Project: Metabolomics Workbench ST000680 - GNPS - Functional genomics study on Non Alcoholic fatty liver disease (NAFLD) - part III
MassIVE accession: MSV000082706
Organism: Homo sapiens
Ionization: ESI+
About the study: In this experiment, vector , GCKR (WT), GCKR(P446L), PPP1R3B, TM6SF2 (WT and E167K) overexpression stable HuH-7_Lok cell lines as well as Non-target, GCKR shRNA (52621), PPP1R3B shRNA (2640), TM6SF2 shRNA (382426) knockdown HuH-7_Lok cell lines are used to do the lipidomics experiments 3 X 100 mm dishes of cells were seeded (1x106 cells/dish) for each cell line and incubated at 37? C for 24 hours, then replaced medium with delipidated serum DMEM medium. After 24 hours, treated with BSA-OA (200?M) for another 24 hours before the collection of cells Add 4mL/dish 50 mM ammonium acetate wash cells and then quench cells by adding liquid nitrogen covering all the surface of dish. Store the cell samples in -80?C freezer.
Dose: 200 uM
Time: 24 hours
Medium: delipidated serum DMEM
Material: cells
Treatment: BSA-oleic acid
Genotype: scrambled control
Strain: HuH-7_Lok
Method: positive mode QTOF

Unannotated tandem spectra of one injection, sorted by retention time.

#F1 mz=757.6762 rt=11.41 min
757.680: 100
469.401: 3
395.369: 1
389.338: 6
387.320: 1
369.350: 17
367.332: 4
301.298: 2
287.280: 1
287.271: 2
217.191: 1
215.173: 1
203.178: 1
189.163: 3
184.072: 4
175.142: 1
161.129: 1

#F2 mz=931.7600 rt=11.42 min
914.820: 10
660.595: 3
658.601: 5
649.500: 3
632.565: 100
631.559: 42
630.550: 8
627.543: 3
608.577: 2
606.550: 7
604.534: 48
603.531: 28
577.523: 4

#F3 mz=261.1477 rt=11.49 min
226.149: 11
159.032: 55
158.999: 9
142.039: 26
141.044: 35
140.000: 9
101.947: 22
98.975: 100

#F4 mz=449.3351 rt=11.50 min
449.339: 100
379.922: 3
171.149: 9
88.112: 2
59.090: 2
59.064: 75

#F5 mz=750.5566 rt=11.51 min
750.554: 81
733.678: 15
371.361: 2
369.351: 100
287.271: 2
259.239: 2
203.180: 2
88.113: 7

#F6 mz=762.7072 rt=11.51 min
762.711: 98
745.683: 10
621.493: 3
577.522: 4
383.365: 67
381.367: 3
381.346: 3
369.350: 100
368.190: 3
313.276: 2
301.285: 13
287.270: 6
259.247: 2
257.229: 3
233.228: 4
189.166: 2
186.080: 5
185.077: 7
184.073: 35
161.134: 4
133.107: 2

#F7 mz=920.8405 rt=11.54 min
920.838: 100
675.606: 2
649.589: 30
647.571: 23
623.571: 30
621.557: 79
369.351: 5
367.335: 4

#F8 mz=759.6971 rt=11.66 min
759.698: 100
757.250: 1
647.584: 2
393.366: 2
391.370: 1
391.332: 1
369.351: 6
367.332: 8
301.287: 1
229.205: 2
215.177: 1
203.184: 1
187.139: 1
185.075: 2
184.071: 15
163.153: 1
145.104: 1
135.116: 1

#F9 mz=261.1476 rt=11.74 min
219.126: 35
201.065: 67
201.019: 11
200.968: 22
200.939: 34
160.041: 90
159.003: 70
123.080: 18
98.976: 100

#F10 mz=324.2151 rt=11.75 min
324.216: 100
307.187: 3
289.184: 4
282.178: 4
279.157: 48
264.212: 4
247.158: 3
241.192: 5
223.099: 5
205.084: 28
149.085: 3
149.042: 2
149.022: 62
100.041: 3
97.080: 3
88.118: 2

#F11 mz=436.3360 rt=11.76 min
419.345: 23
401.344: 15
391.292: 38
391.273: 49
377.133: 64
377.107: 11
375.976: 15
261.139: 6
261.045: 6
217.055: 19
167.031: 35
149.024: 100
113.133: 8
102.136: 8
88.113: 9
71.093: 6

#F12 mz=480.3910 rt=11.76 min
480.396: 100
462.247: 7
372.954: 4
297.080: 4
167.996: 17
149.027: 3
113.062: 2
90.127: 3
89.118: 36
88.113: 65

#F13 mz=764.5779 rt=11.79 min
764.570: 100
747.713: 3
747.682: 3
623.505: 2
623.479: 1
579.542: 1
579.519: 2
383.364: 26
381.349: 18
369.350: 51
367.348: 2
311.271: 2
301.290: 3
299.269: 2
271.239: 1
229.197: 2
189.157: 1
185.073: 1
184.073: 1
175.150: 1
161.133: 1
102.128: 8

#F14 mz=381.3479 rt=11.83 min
381.350: 28
299.278: 3
285.249: 2
191.176: 2
149.134: 2
103.132: 40
102.129: 100

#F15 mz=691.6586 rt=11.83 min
691.658: 96
413.264: 100
301.141: 27

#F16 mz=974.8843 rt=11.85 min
974.885: 100
677.642: 1
677.619: 2
675.601: 65
651.603: 2
649.587: 46
647.575: 7
623.575: 7
621.553: 3
369.350: 1
367.343: 2

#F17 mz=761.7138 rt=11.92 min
761.707: 100
473.428: 2
375.360: 1
369.349: 10
367.334: 7
287.272: 1
185.076: 5
184.073: 29
124.998: 1

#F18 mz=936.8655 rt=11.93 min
663.616: 12
654.541: 4
649.589: 100
637.590: 59
632.571: 3
623.579: 7
621.549: 4
551.499: 3

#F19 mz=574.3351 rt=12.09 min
574.337: 7
296.183: 4
279.158: 100
205.085: 37
149.023: 49

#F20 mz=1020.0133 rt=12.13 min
1016.709: 4
1002.952: 4
748.725: 3
746.708: 39
745.705: 15
720.693: 100
719.690: 46
718.678: 96
717.674: 43
692.662: 16
691.655: 8
690.642: 8
689.641: 3
634.581: 7
633.580: 4
606.553: 84
605.549: 60
578.520: 23
577.518: 17

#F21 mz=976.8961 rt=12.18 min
976.902: 100
703.643: 2
677.617: 44
675.597: 2
651.606: 7
649.589: 78
623.573: 6
621.558: 11
367.336: 2

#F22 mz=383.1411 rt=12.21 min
313.288: 9
301.288: 14
301.140: 100
287.271: 4
271.245: 3
229.195: 2
189.163: 3
175.148: 3
163.149: 2
149.131: 2
135.116: 2
121.100: 2
81.072: 2

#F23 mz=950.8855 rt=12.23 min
950.886: 100
677.625: 4
651.605: 59
649.589: 72
627.521: 2
623.576: 15
621.562: 4
603.538: 2
369.350: 2
367.334: 3

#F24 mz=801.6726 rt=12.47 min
765.456: 6
760.695: 100
741.462: 6
741.428: 9
219.173: 22
184.074: 16
